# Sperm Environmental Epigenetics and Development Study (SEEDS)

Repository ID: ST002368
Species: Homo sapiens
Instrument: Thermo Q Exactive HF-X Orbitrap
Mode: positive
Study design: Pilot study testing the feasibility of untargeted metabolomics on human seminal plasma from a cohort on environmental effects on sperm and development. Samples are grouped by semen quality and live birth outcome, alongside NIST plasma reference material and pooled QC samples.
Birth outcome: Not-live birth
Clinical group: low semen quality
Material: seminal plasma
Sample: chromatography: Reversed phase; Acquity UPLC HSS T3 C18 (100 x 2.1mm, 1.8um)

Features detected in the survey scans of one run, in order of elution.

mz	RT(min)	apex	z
274.160	6.69	2.5e6	-
736.626	6.69	2.3e6	-
736.374	6.69	2.0e6	2
116.986	6.71	3.3e7	-
163.977	6.71	1.7e7	-
481.774	6.71	8.3e6	-
636.553	6.71	2.7e6	2
636.805	6.71	2.6e6	2
636.302	6.71	1.8e6	-
612.586	6.74	8.2e6	-
486.026	6.74	7.0e6	-
612.335	6.74	6.3e6	2
215.125	6.74	4.0e6	-
496.531	6.74	4.0e6	-
601.055	6.74	2.9e6	-
636.654	6.77	3.6e7	3
482.277	6.77	1.4e7	-
482.026	6.77	1.2e7	2
954.478	6.77	1.6e6	-
120.081	6.79	1.1e7	-
591.300	6.79	3.7e6	-
715.760	6.79	2.7e6	-
621.514	6.79	1.8e6	-
490.291	6.79	1.7e6	-
776.790	6.82	3.0e7	-
776.990	6.82	2.3e7	-
776.389	6.82	1.3e7	1
520.959	6.82	5.9e6	-
580.635	6.82	1.9e6	-
776.589	6.84	2.5e7	1
647.493	6.84	2.0e7	-
647.326	6.84	1.9e7	3
555.138	6.84	1.4e7	-
502.215	6.84	1.3e7	-
554.994	6.84	1.3e7	-
777.191	6.84	1.2e7	-
555.281	6.84	1.1e7	-
647.827	6.84	9.3e6	-
647.158	6.84	8.6e6	-
282.157	6.84	7.6e6	-
555.424	6.84	6.7e6	-
554.851	6.84	6.6e6	-
486.780	6.84	5.8e6	-
486.529	6.84	5.6e6	-
273.152	6.84	5.2e6	-
565.324	6.84	2.2e6	-
481.327	6.87	6.4e6	-
704.631	6.87	3.5e6	-
563.906	6.87	3.1e6	-
704.882	6.87	3.0e6	-
708.630	6.87	2.2e6	-
604.803	6.90	3.3e6	2
604.552	6.90	2.4e6	-
271.183	6.90	2.1e6	-
740.625	6.90	1.8e6	2
215.125	6.92	6.5e6	-
580.300	6.92	2.2e6	-
346.206	6.95	5.2e6	-
163.977	6.97	1.8e7	1
465.260	6.97	1.2e7	-
174.029	6.97	1.7e6	-
486.026	7.00	9.3e6	-
129.091	7.00	8.7e6	-
486.276	7.00	8.3e6	-
605.055	7.00	4.4e6	2
605.307	7.00	4.1e6	-
544.045	7.00	2.5e6	-
543.794	7.00	2.2e6	-
563.308	7.02	1.1e7	1
565.324	7.02	2.8e6	-
274.160	7.02	2.5e6	-
776.648	7.02	1.9e6	-
508.302	7.05	3.5e7	-
520.959	7.05	7.2e6	-
272.185	7.05	4.0e6	-
500.530	7.05	3.2e6	2
500.781	7.05	2.9e6	2
448.934	7.05	1.7e6	3
326.173	7.07	9.0e6	-
590.294	7.07	3.4e6	-
567.307	7.07	1.5e6	-
426.285	7.10	5.4e6	-
193.084	7.10	3.5e6	-
708.630	7.10	2.8e6	2
708.881	7.10	2.6e6	-
254.162	7.10	2.5e6	-
708.380	7.10	1.7e6	1
486.529	7.12	7.5e6	2
486.780	7.12	7.1e6	-
593.318	7.12	6.5e6	-
656.930	7.12	1.6e6	-
351.692	7.15	7.3e6	-
776.387	7.15	6.7e6	1
577.767	7.15	6.0e6	-
539.529	7.15	5.4e6	-
703.359	7.15	5.3e6	3
577.516	7.15	4.9e6	2
539.779	7.15	3.8e6	-
656.730	7.15	2.1e6	-
719.037	7.15	1.9e6	-
605.307	7.15	1.7e6	-
548.262	7.17	6.1e6	-
497.286	7.17	3.2e6	-
213.110	7.17	1.6e6	-
211.144	7.19	1.7e7	-
386.713	7.19	8.8e6	-
591.301	7.19	3.7e6	-
621.522	7.19	3.2e6	-
621.723	7.19	3.2e6	-
621.320	7.19	2.7e6	-
621.924	7.19	1.6e6	-
633.044	7.22	3.6e7	-
632.471	7.22	2.1e7	-
633.187	7.22	2.1e7	-
749.559	7.22	2.0e7	-
749.392	7.22	1.4e7	3
642.623	7.22	1.2e7	-
749.893	7.22	1.2e7	-
642.766	7.22	1.1e7	-
642.480	7.22	1.0e7	-
642.909	7.22	8.3e6	-
633.330	7.22	7.9e6	-
288.175	7.22	7.2e6	2
749.225	7.22	6.7e6	-
562.421	7.22	6.4e6	-
562.296	7.22	4.7e6	-
255.170	7.22	2.7e6	-
885.859	7.25	3.2e7	-
885.058	7.25	1.9e7	1
899.470	7.25	6.2e6	-
899.270	7.25	5.8e6	-
899.070	7.25	5.1e6	1
559.417	7.25	4.6e6	-
899.671	7.25	3.4e6	-
621.119	7.25	2.4e6	-
899.872	7.25	2.2e6	-
898.868	7.25	2.1e6	-
751.726	7.25	1.7e6	-
540.029	7.25	1.6e6	-
745.387	7.27	2.9e7	-
745.220	7.27	2.4e7	3
894.263	7.27	2.3e7	-
894.464	7.27	1.9e7	-
745.721	7.27	1.7e7	-
894.063	7.27	1.6e7	-
794.204	7.27	1.3e7	-
794.003	7.27	1.3e7	-
639.190	7.27	1.2e7	-
894.664	7.27	1.2e7	-
639.047	7.27	1.1e7	-
745.053	7.27	9.8e6	1
794.404	7.27	9.0e6	-
638.904	7.27	8.4e6	-
893.862	7.27	7.4e6	-
894.865	7.27	7.0e6	-
639.333	7.27	5.9e6	-
559.166	7.27	4.2e6	-
638.760	7.27	4.2e6	-
559.292	7.27	4.0e6	-
559.542	7.27	3.2e6	-
662.338	7.27	2.3e6	-
548.044	7.27	1.6e6	-
458.221	7.30	1.8e7	-
396.274	7.30	1.2e7	-
428.301	7.30	6.4e6	-
486.780	7.30	3.7e6	-
486.529	7.30	3.2e6	-
661.336	7.30	3.0e6	-
479.312	7.30	2.7e6	-
803.009	7.30	2.6e6	-
953.979	7.30	2.5e6	3
953.812	7.30	1.8e6	3
627.582	7.32	8.7e6	-
627.331	7.32	6.9e6	2
703.359	7.32	6.7e6	3
239.089	7.32	6.0e6	-
628.083	7.32	3.2e6	-
616.325	7.32	2.2e6	-
616.526	7.32	2.2e6	-
657.117	7.32	2.2e6	2
565.324	7.35	6.5e6	-
550.278	7.35	5.8e6	-
116.986	7.38	3.5e7	-
508.302	7.38	3.3e7	-
173.029	7.38	2.0e7	-
166.985	7.38	9.6e6	-
139.073	7.40	1.6e7	-
330.227	7.40	3.1e6	-
352.248	7.43	9.1e6	-
627.582	7.43	6.0e6	-
497.322	7.43	4.0e6	-
704.380	7.43	3.4e6	2
420.274	7.43	2.4e6	-
225.110	7.43	2.0e6	-
259.665	7.43	2.0e6	-
776.651	7.43	1.7e6	-
620.705	7.43	1.6e6	-
163.977	7.45	1.8e7	-
639.331	7.45	7.0e6	-
565.323	7.45	6.2e6	1
